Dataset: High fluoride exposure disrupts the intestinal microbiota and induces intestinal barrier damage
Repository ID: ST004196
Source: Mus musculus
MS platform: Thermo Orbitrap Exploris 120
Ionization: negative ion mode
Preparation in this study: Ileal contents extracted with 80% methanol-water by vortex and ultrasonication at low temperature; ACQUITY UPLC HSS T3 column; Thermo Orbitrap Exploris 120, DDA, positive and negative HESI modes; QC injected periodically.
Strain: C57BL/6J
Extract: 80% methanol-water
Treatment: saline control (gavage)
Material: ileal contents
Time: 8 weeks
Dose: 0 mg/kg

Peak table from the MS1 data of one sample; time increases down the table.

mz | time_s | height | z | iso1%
463.2878 | 332 | 4.9e5 | - | -
495.3642 | 332 | 4.3e5 | - | -
429.2750 | 333 | 1.6e6 | 1 | 28
295.1396 | 333 | 1.6e6 | 1 | 12
653.3894 | 333 | 1.2e6 | 1 | 38
515.2059 | 333 | 1.2e6 | 1 | 34
449.2540 | 333 | 5.1e5 | 1 | 32
295.2272 | 333 | 1.1e6 | 1 | 21
337.2379 | 333 | 8.0e5 | 1 | 21
391.2597 | 333 | 7.1e5 | - | -
615.3164 | 334 | 7.2e5 | 1 | 37
501.3215 | 334 | 6.9e5 | 1 | 34
447.2412 | 334 | 5.2e5 | - | -
455.3157 | 334 | 1.5e6 | 1 | 34
504.3687 | 334 | 4.4e5 | 1 | 34
593.3684 | 334 | 9.7e5 | 1 | 39
589.3371 | 334 | 4.2e5 | 1 | 48
415.2594 | 335 | 1.2e6 | 1 | 29
538.3525 | 335 | 1.3e6 | 1 | 36
619.3842 | 335 | 5.1e5 | 1 | 37
405.2765 | 335 | 4.0e5 | - | -
277.1439 | 335 | 3.8e5 | - | -
389.2537 | 336 | 6.6e5 | 1 | 19
116.9304 | 336 | 5.0e5 | - | -
495.3319 | 336 | 1.3e6 | 1 | 29
449.3264 | 336 | 1.1e6 | 1 | 29
428.2836 | 336 | 4.7e5 | - | -
617.3322 | 336 | 1.1e6 | 1 | 40
568.2673 | 337 | 3.0e6 | 1 | 34
271.2274 | 337 | 6.4e5 | 1 | 13
647.3424 | 337 | 5.5e5 | 1 | 53
354.1734 | 337 | 5.0e5 | 1 | 21
723.3040 | 337 | 4.4e5 | 1 | 44
595.3843 | 337 | 4.0e5 | - | -
101.9335 | 337 | 2.7e6 | - | -
439.2692 | 337 | 1.0e6 | 1 | 29
579.3895 | 337 | 1.6e6 | 1 | 37
341.2437 | 337 | 1.4e6 | 1 | 23
361.2377 | 337 | 3.9e5 | 1 | 24
577.3736 | 337 | 2.2e6 | 1 | 39
381.2750 | 337 | 1.2e6 | 1 | 26
383.3521 | 337 | 9.3e5 | - | -
619.4204 | 337 | 8.5e5 | 1 | 40
359.2218 | 338 | 5.9e5 | 1 | 26
447.3108 | 339 | 6.5e5 | 1 | 38
544.2668 | 339 | 5.1e5 | 1 | 29
452.2774 | 339 | 2.5e6 | - | -
493.3160 | 339 | 5.9e5 | 1 | 31
367.2593 | 339 | 1.1e6 | 1 | 22
675.2830 | 339 | 9.1e5 | 1 | 46
593.3684 | 340 | 9.7e5 | 1 | 38
546.3208 | 340 | 4.1e5 | 1 | 30
623.4155 | 340 | 8.0e5 | 1 | 40
581.3324 | 340 | 5.1e5 | 1 | 38
612.2601 | 341 | 1.6e6 | 1 | 35
530.3015 | 341 | 7.0e5 | 1 | 29
640.2552 | 341 | 5.3e5 | 1 | 42
465.3212 | 341 | 9.0e5 | 1 | 31
413.2535 | 341 | 4.4e5 | - | -
797.4314 | 341 | 3.9e5 | 1 | 53
478.2923 | 341 | 5.7e5 | 1 | 19
395.1521 | 341 | 5.4e5 | 1 | 29
588.1720 | 342 | 1.5e6 | 1 | 39
364.2483 | 342 | 8.6e5 | 1 | 20
239.0669 | 342 | 4.3e5 | - | -
776.5122 | 342 | 7.5e5 | - | -
731.2726 | 343 | 5.6e5 | 1 | 52
101.9335 | 343 | 3.2e6 | - | -
355.2592 | 343 | 1.9e6 | 1 | 22
388.2488 | 343 | 1.7e6 | 1 | 32
455.1844 | 343 | 5.7e5 | 1 | 25
442.2954 | 343 | 5.4e5 | 1 | 30
741.5294 | 343 | 4.8e5 | 1 | 60
173.9258 | 343 | 1.1e6 | - | -
593.4777 | 343 | 9.6e5 | 1 | 45
637.3947 | 343 | 3.4e6 | 1 | 39
163.8970 | 343 | 4.6e5 | - | -
98.9390 | 344 | 1.5e6 | - | -
529.2214 | 344 | 1.8e6 | 1 | 37
575.2270 | 344 | 4.3e5 | 1 | 36
465.2737 | 344 | 4.3e5 | - | -
190.9281 | 345 | 9.2e5 | - | -
555.2163 | 345 | 9.1e5 | 1 | 47
256.8458 | 345 | 4.2e5 | - | -
117.9284 | 345 | 3.1e6 | - | -
373.0442 | 345 | 5.0e5 | 1 | 35
101.9335 | 346 | 3.4e6 | - | -
475.3056 | 346 | 2.5e6 | 1 | 29
577.3010 | 346 | 2.4e6 | 1 | 31
100.9361 | 346 | 5.9e5 | - | -
364.2483 | 346 | 4.1e5 | 1 | 27
321.2431 | 346 | 4.6e5 | - | -
436.1913 | 346 | 4.3e5 | 1 | 46
553.2214 | 346 | 6.3e5 | 1 | 40
314.1392 | 346 | 4.2e5 | - | -
444.3110 | 347 | 2.3e6 | 1 | 31
355.2268 | 347 | 8.0e5 | 1 | 19
525.2271 | 347 | 5.6e5 | 1 | 46
475.2761 | 347 | 3.8e5 | 1 | 32
531.2157 | 347 | 2.6e6 | 1 | 43
